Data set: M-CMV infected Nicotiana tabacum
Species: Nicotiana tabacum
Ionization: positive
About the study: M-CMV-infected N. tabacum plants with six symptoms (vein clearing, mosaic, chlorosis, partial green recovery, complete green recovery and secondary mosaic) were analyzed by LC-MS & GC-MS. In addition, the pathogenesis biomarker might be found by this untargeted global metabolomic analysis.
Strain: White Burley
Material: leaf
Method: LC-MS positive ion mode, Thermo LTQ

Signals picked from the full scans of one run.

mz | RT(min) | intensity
545.6 | 4.74 | 1.8e4
365.4 | 4.74 | 1.7e4
317.3 | 4.74 | 2.6e4
688.4 | 4.74 | 1.6e4
687.4 | 4.74 | 1.5e4
92.1 | 4.75 | 2.7e4
955.9 | 4.75 | 1.7e4
790.8 | 4.76 | 2.5e4
880.0 | 4.76 | 2.1e4
386.3 | 4.76 | 1.6e4
739.9 | 4.76 | 1.6e4
501.5 | 4.76 | 1.6e4
822.5 | 4.76 | 1.6e4
420.3 | 4.76 | 1.4e4
886.7 | 4.76 | 1.4e4
868.6 | 4.76 | 1.4e4
804.7 | 4.77 | 5.2e4
390.4 | 4.77 | 2.7e4
869.5 | 4.77 | 2.5e4
442.2 | 4.77 | 1.8e4
253.1 | 4.77 | 1.7e4
543.7 | 4.77 | 1.3e4
252.2 | 4.77 | 1.3e4
418.4 | 4.77 | 1.2e4
901.0 | 4.77 | 1.9e4
343.3 | 4.77 | 1.5e4
567.5 | 4.77 | 1.4e4
568.5 | 4.77 | 1.2e4
479.5 | 4.78 | 3.0e4
566.5 | 4.78 | 2.1e4
474.1 | 4.78 | 1.6e4
669.1 | 4.78 | 1.3e4
990.8 | 4.78 | 1.2e4
345.5 | 4.79 | 1.6e4
427.4 | 4.79 | 4.4e4
194.8 | 4.79 | 3.1e4
295.2 | 4.79 | 1.9e4
926.4 | 4.79 | 1.6e4
416.1 | 4.80 | 2.0e4
686.3 | 4.80 | 1.6e4
816.7 | 4.80 | 1.5e4
160.2 | 4.81 | 2.7e4
881.3 | 4.81 | 2.0e4
384.5 | 4.82 | 2.4e4
415.3 | 4.82 | 1.7e4
451.1 | 4.82 | 1.2e4
885.7 | 4.82 | 1.2e4
213.1 | 4.82 | 6.8e4
293.2 | 4.82 | 4.4e4
701.3 | 4.82 | 4.1e4
678.0 | 4.82 | 3.8e4
406.5 | 4.82 | 3.5e4
373.4 | 4.82 | 3.3e4
628.9 | 4.82 | 2.2e4
312.2 | 4.82 | 2.0e4
916.5 | 4.82 | 1.9e4
407.5 | 4.82 | 1.6e4
787.2 | 4.82 | 1.4e4
382.1 | 4.82 | 1.3e4
527.4 | 4.82 | 1.2e4
311.2 | 4.83 | 5.3e4
454.0 | 4.83 | 3.1e4
220.1 | 4.83 | 2.6e4
459.4 | 4.83 | 2.2e4
385.4 | 4.83 | 1.8e4
294.2 | 4.83 | 1.8e4
393.2 | 4.83 | 1.6e4
383.3 | 4.83 | 1.5e4
932.6 | 4.83 | 1.5e4
676.0 | 4.83 | 1.3e4
308.3 | 4.83 | 1.2e4
492.2 | 4.83 | 1.1e4
310.2 | 4.83 | 5.8e4
315.4 | 4.83 | 3.9e4
361.4 | 4.83 | 2.6e4
504.4 | 4.83 | 2.5e4
845.9 | 4.83 | 2.0e4
215.3 | 4.83 | 1.9e4
594.5 | 4.83 | 1.5e4
418.5 | 4.83 | 1.4e4
436.3 | 4.83 | 1.3e4
440.9 | 4.83 | 1.2e4
295.6 | 4.84 | 3.6e4
505.5 | 4.84 | 2.8e4
500.3 | 4.84 | 2.4e4
593.6 | 4.84 | 2.1e4
374.4 | 4.84 | 1.9e4
435.4 | 4.84 | 1.8e4
412.8 | 4.84 | 1.4e4
462.1 | 4.84 | 1.3e4
605.3 | 4.84 | 1.2e4
494.2 | 4.84 | 1.1e4
272.2 | 4.85 | 2.8e4
507.6 | 4.85 | 2.0e4
595.3 | 4.85 | 1.8e4
472.9 | 4.85 | 1.7e4
273.2 | 4.85 | 1.6e4
509.3 | 4.85 | 1.6e4
474.0 | 4.85 | 1.6e4
616.1 | 4.85 | 1.4e4
